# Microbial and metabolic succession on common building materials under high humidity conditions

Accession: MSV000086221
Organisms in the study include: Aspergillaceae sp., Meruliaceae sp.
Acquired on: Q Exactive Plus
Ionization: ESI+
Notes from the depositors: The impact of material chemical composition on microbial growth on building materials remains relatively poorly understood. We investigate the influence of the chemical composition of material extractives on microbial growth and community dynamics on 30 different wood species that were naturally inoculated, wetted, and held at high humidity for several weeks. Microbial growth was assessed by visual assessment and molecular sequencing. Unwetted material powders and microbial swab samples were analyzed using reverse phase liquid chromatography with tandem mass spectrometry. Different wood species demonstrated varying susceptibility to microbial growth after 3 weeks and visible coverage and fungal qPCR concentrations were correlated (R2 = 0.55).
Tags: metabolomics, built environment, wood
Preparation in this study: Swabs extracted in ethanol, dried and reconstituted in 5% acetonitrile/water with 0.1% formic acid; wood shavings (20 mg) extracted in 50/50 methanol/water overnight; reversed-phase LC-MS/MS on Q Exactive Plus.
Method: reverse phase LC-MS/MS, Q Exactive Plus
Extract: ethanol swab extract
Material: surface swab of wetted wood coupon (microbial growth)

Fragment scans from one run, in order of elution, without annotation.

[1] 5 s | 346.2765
+++ (30-100%): 75.0260; 286.2194
++ (5-30%): 304.2293; 117.0729; 287.2221; 93.0365
+ (0-5%): 242.2307

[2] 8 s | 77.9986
+++ (30-100%): 63.9978; 61.0107; 56.9650
+ (0-5%): 62.0187; 72.1495; 58.5047; 53.4409

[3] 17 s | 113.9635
+++ (30-100%): 72.9371
++ (5-30%): 113.9639; 69.0698
+ (0-5%): 79.0541

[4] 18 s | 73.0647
+++ (30-100%): 73.0648
++ (5-30%): 62.8644

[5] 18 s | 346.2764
+++ (30-100%): 75.0260; 286.2189
++ (5-30%): 304.2299; 117.0727; 93.0364; 287.2225
+ (0-5%): 235.8701; 242.2305

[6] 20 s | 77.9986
+++ (30-100%): 63.9978; 56.9650; 61.0107
++ (5-30%): 58.5046
+ (0-5%): 54.8307; 60.3146

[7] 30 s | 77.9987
+++ (30-100%): 63.9979; 56.9650
++ (5-30%): 61.0107; 58.5048; 69.6977; 51.2222; 68.3162; 66.0316; 54.6299

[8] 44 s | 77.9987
+++ (30-100%): 63.9978; 56.9650; 61.0107
++ (5-30%): 53.0378; 54.9820; 54.2634; 56.8787

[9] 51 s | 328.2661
+++ (30-100%): 246.8617; 75.0259; 98.9839; 218.8668; 264.8720; 236.8773; 208.8826
++ (5-30%): 190.8722; 172.8617
+ (0-5%): 245.8656; 226.8949; 117.0729; 93.0363

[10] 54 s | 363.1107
+++ (30-100%): 214.9173
++ (5-30%): 232.9280; 84.9596; 186.9227; 158.9281; 230.8925; 188.9171
+ (0-5%): 247.1371; 180.1590; 64.0892; 53.9581

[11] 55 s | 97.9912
+++ (30-100%): 56.9650
++ (5-30%): 72.9370; 77.9986; 90.9474; 70.0125; 87.0039
+ (0-5%): 61.0074; 70.9804

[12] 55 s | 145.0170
+++ (30-100%): 110.0086; 88.9525; 84.9596; 82.0137
++ (5-30%): 112.0061; 111.0094; 128.0191; 68.9821; 86.9926; 72.9370; 86.9557; 128.9506; 129.0201; 96.9609; 83.0142; 130.0168; 84.0112; 100.0242; 130.0077; 86.9637; 105.9536; 87.9557

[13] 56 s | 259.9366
+++ (30-100%): 173.0483; 219.0536; 191.0587; 200.9370; 84.9596; 218.9483; 199.9411
++ (5-30%): 217.9519; 129.0223; 219.8976; 147.0331; 198.9398; 216.9501; 84.9957; 218.9117
+ (0-5%): 219.0327; 155.0377; 172.9426

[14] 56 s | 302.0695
+++ (30-100%): 84.9595; 214.9176; 218.9096; 219.8972; 198.8893
++ (5-30%): 215.0954; 186.9227; 214.9710; 220.9348; 232.9266; 242.8791; 237.9083; 220.8621; 215.9042; 216.9503; 236.9185; 202.8958; 88.9522; 158.9276; 212.8893; 197.0850; 133.0919

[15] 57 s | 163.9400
+++ (30-100%): 84.9595
++ (5-30%): 82.0136; 118.9424; 146.9962; 86.9558; 100.9907; 85.9628; 74.9526; 72.9370; 86.9637; 90.9475; 101.9643; 56.9650; 99.9350; 100.9565; 145.0340; 56.9424; 145.0172; 105.0332; 119.9750; 100.9319; 100.0239

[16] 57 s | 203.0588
+++ (30-100%): 84.9596; 175.0812; 161.0120; 145.0171; 99.9691
++ (5-30%): 98.9751; 85.0133; 157.0710; 129.0397; 115.0063; 56.9651; 143.9591; 117.9796; 101.9496; 163.0271; 131.0549; 125.9857; 139.0063; 100.9908; 143.9965; 114.9559; 133.0169

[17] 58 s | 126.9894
+++ (30-100%): 84.9595; 82.0136
++ (5-30%): 110.0085; 68.9821; 86.9926; 56.9650
+ (0-5%): 100.0242

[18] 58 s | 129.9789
+++ (30-100%): 84.9596; 84.0113; 88.9525; 70.9797; 71.9518
++ (5-30%): 112.0061; 71.9403; 69.9829; 84.0808; 83.0142; 111.0094; 56.9650; 88.9899; 112.9665; 70.9417; 113.9638
+ (0-5%): 75.0259; 102.0218; 73.0647; 68.9821; 78.9972

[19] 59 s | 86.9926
+++ (30-100%): 56.9650
++ (5-30%): 70.0125; 61.0074; 70.9804
+ (0-5%): 79.0177

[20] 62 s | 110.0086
+++ (30-100%): 70.0125; 56.9650; 61.0074; 79.0177
++ (5-30%): 72.9370
+ (0-5%): 77.0203

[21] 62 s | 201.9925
+++ (30-100%): 130.0078; 84.9596
++ (5-30%): 161.0119; 78.9969; 102.0128; 137.9641; 113.9637; 141.9585; 115.0066; 60.9866; 97.0074; 99.9690; 101.9497
+ (0-5%): 133.0169; 175.0814; 97.9686; 148.0183; 56.9649; 182.9025; 120.0233

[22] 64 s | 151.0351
+++ (30-100%): 110.0086; 82.0137
++ (5-30%): 68.9821; 128.0191; 86.9926; 114.9875; 111.0095; 132.9980; 100.0242; 83.0142; 132.0034
+ (0-5%): 73.0647; 115.9883; 69.9829; 92.9495; 66.0189

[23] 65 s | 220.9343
+++ (30-100%): 130.0078; 90.9765
++ (5-30%): 84.9596; 78.9970; 203.0593; 150.9816; 162.9488
+ (0-5%): 148.0177; 102.0128; 131.0110; 144.0236

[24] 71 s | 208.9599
+++ (30-100%): 84.9596
++ (5-30%): 125.9862; 114.0910; 190.9442; 145.0170
+ (0-5%): 143.9963; 191.9529; 127.0063; 191.0237

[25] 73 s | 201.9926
+++ (30-100%): 130.0078
++ (5-30%): 78.9969; 102.0128; 137.9641; 60.9866; 97.0076; 84.9596; 113.9636
+ (0-5%): 161.0121; 120.0233; 148.0186; 141.9584; 150.9817

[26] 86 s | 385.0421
+++ (30-100%): 205.0679; 212.0423; 203.0371; 104.1068; 184.0639; 206.0455
++ (5-30%): 266.0071; 203.0527; 202.0600; 189.0211
+ (0-5%): 138.0546; 172.0640; 86.0963; 171.1376; 118.0863; 182.8986

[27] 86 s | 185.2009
+++ (30-100%): 104.1067
++ (5-30%): 185.2008; 105.1100
+ (0-5%): 86.0963

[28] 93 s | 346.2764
+++ (30-100%): 75.0260; 286.2189
++ (5-30%): 304.2294; 117.0727; 93.0362; 242.2300; 287.2226

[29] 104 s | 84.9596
+++ (30-100%): 56.9652; 84.9597; 67.0542
++ (5-30%): 57.0338; 72.0753

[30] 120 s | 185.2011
+++ (30-100%): 99.9690; 185.2010; 117.9796; 114.9562; 98.9613; 143.9589
++ (5-30%): 84.9596; 115.9641; 139.9878; 143.0633; 127.9751; 116.9717; 129.9794; 125.9861; 107.0855; 75.0260; 57.9351
+ (0-5%): 167.1003; 74.9373; 161.9690; 100.9668; 69.0446

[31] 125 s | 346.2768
+++ (30-100%): 75.0260; 286.2197
++ (5-30%): 304.2318; 117.0730; 299.1558; 277.0510; 294.1924; 287.2234; 305.9968; 93.0366; 295.8503; 325.9467
+ (0-5%): 268.3086; 280.0324; 242.2298; 71.9694; 277.0242; 247.0569; 76.9546; 66.9142; 81.0443; 71.9656

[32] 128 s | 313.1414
+++ (30-100%): 91.0541; 149.0230; 91.9038
++ (5-30%): 150.8046; 86.9769
+ (0-5%): 83.9135

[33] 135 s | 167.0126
+++ (30-100%): 84.9596
++ (5-30%): 105.9628; 131.9296; 73.0647; 149.0236; 149.0448; 142.9668; 103.9554
+ (0-5%): 125.9860; 111.0203; 107.0852; 109.0647; 59.0491; 113.9401; 126.9715; 124.9562; 131.9502; 105.0332; 149.9528

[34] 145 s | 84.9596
+++ (30-100%): 56.9650; 84.9596
++ (5-30%): 67.0541; 67.0165; 57.0336

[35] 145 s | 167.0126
+++ (30-100%): 84.9596
++ (5-30%): 105.9627; 73.0647; 149.0233; 111.0203; 149.0447; 149.9526; 125.9863; 103.9554; 126.9717
+ (0-5%): 142.9668; 125.9643; 107.0852; 121.1010; 131.9297; 113.9400; 59.0491; 149.0961; 124.9563; 139.0745; 93.0696

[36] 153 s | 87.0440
+++ (30-100%): 56.9650; 87.0439
++ (5-30%): 70.0651; 70.0125; 61.0073
+ (0-5%): 79.0179

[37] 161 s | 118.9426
+++ (30-100%): 91.0542
++ (5-30%): 115.9640; 56.9422; 102.0130; 72.9369; 75.0259
+ (0-5%): 58.0653; 118.9433; 77.0229; 74.9527; 56.9650

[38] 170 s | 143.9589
+++ (30-100%): 84.9595
++ (5-30%): 103.9554; 97.1010; 104.0087
+ (0-5%): 122.0190; 86.0600; 55.0544; 121.9660

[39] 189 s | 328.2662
+++ (30-100%): 98.9840; 75.0260
++ (5-30%): 286.2179
+ (0-5%): 117.0730; 246.8631; 93.0365; 270.8721; 256.8048

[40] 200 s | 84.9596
+++ (30-100%): 56.9650; 84.9596
++ (5-30%): 67.0542; 64.0757; 67.0164

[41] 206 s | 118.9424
+++ (30-100%): 91.0541
++ (5-30%): 115.9640; 72.9370; 102.0126; 75.0258; 56.9423
+ (0-5%): 100.9565; 77.0227

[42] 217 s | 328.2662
+++ (30-100%): 98.9841; 75.0260
++ (5-30%): 286.2201; 117.0728
+ (0-5%): 89.0598; 225.2191; 245.2907; 76.0925; 136.9147; 61.0628

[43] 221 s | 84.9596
+++ (30-100%): 56.9650; 84.9595
++ (5-30%): 67.0542; 67.0165; 51.0234

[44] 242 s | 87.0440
+++ (30-100%): 56.9650; 87.0439
++ (5-30%): 70.0651; 70.0125; 61.0074; 70.9804

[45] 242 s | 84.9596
+++ (30-100%): 56.9650; 84.9596
++ (5-30%): 67.0541; 57.0700; 56.0495

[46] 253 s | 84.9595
+++ (30-100%): 56.9650; 84.9596
++ (5-30%): 67.0542; 67.0168; 63.0032

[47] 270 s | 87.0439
+++ (30-100%): 56.9650; 87.0440
++ (5-30%): 70.0651; 61.0074; 70.0125
+ (0-5%): 79.0175

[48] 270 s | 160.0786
+++ (30-100%): 113.9636
++ (5-30%): 97.9687; 118.0317; 72.9370; 141.9585; 75.0260; 56.9424; 133.0646; 92.0525; 127.9791
+ (0-5%): 55.9347; 128.9507

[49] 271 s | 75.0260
+++ (30-100%): 56.9650; 75.0260
++ (5-30%): 62.9899

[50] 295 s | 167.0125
+++ (30-100%): 84.9595
++ (5-30%): 105.9628; 73.0647; 149.0447; 149.0234; 111.0201; 125.9857
+ (0-5%): 124.9562; 59.0492; 121.1011; 149.9527; 113.9401; 142.9666; 126.9718; 103.9554; 105.0332; 108.9613; 107.0853

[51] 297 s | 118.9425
+++ (30-100%): 91.0541
++ (5-30%): 72.9369; 75.0259; 56.9423; 118.9430; 115.9639; 102.0128
+ (0-5%): 58.0652; 77.0229; 78.9970

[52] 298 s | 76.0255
+++ (30-100%): 56.9650
++ (5-30%): 58.2202; 55.1852

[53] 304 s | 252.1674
+++ (30-100%): 120.0569; 149.0235
++ (5-30%): 95.0853; 121.0601; 152.0467; 163.0760; 194.9417; 195.9432; 105.0338; 223.7578

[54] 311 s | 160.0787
+++ (30-100%): 113.9635
++ (5-30%): 97.9687; 72.9370; 118.0317; 141.9585; 75.0260; 92.0525; 133.0646; 56.9424; 127.9791
+ (0-5%): 96.9609; 55.9346; 128.9503

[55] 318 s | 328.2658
+++ (30-100%): 98.9840; 75.0260
++ (5-30%): 286.2185; 117.0728
+ (0-5%): 93.0364; 217.9253; 297.0436

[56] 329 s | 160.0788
+++ (30-100%): 113.9635
++ (5-30%): 97.9687; 118.0317; 72.9371; 75.0260; 141.9585; 133.0647; 92.0524; 56.9425
+ (0-5%): 96.9609; 127.9792; 55.9346; 128.9504; 136.0425

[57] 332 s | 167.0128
+++ (30-100%): 84.9596
++ (5-30%): 105.9629; 73.0647; 149.0239; 149.0452; 142.9666; 111.0205; 124.9565
+ (0-5%): 107.0854; 113.9403; 149.9529; 125.9862; 59.0492; 105.0334; 126.9719

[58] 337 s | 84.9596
+++ (30-100%): 56.9650; 84.9595
++ (5-30%): 67.0542; 81.8831

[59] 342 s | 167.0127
+++ (30-100%): 84.9596
++ (5-30%): 105.9628; 73.0648; 149.0232; 149.0446; 113.9401; 142.9668; 131.9508
+ (0-5%): 107.0854; 111.0204; 59.0492; 124.9563; 103.9556; 105.0334; 126.9717; 125.9861; 149.9528; 109.0647; 108.9612; 121.1014

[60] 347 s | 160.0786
+++ (30-100%): 113.9635
++ (5-30%): 97.9686; 118.0316; 72.9370; 75.0260; 141.9584; 92.0524; 133.0645; 56.9424; 127.9788
+ (0-5%): 55.9345; 96.9609; 128.9502; 136.0422

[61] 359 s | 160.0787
+++ (30-100%): 113.9636
++ (5-30%): 97.9687; 118.0318; 72.9371; 75.0260; 141.9585; 133.0647; 92.0525; 56.9425; 127.9789
+ (0-5%): 55.9347; 96.9608; 74.0419; 136.0426

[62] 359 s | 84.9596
+++ (30-100%): 56.9649; 84.9594
++ (5-30%): 67.0543; 57.0337; 59.0741

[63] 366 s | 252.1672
+++ (30-100%): 120.0569; 149.0231
++ (5-30%): 194.9415; 121.0600; 163.0754; 101.0593; 127.9446
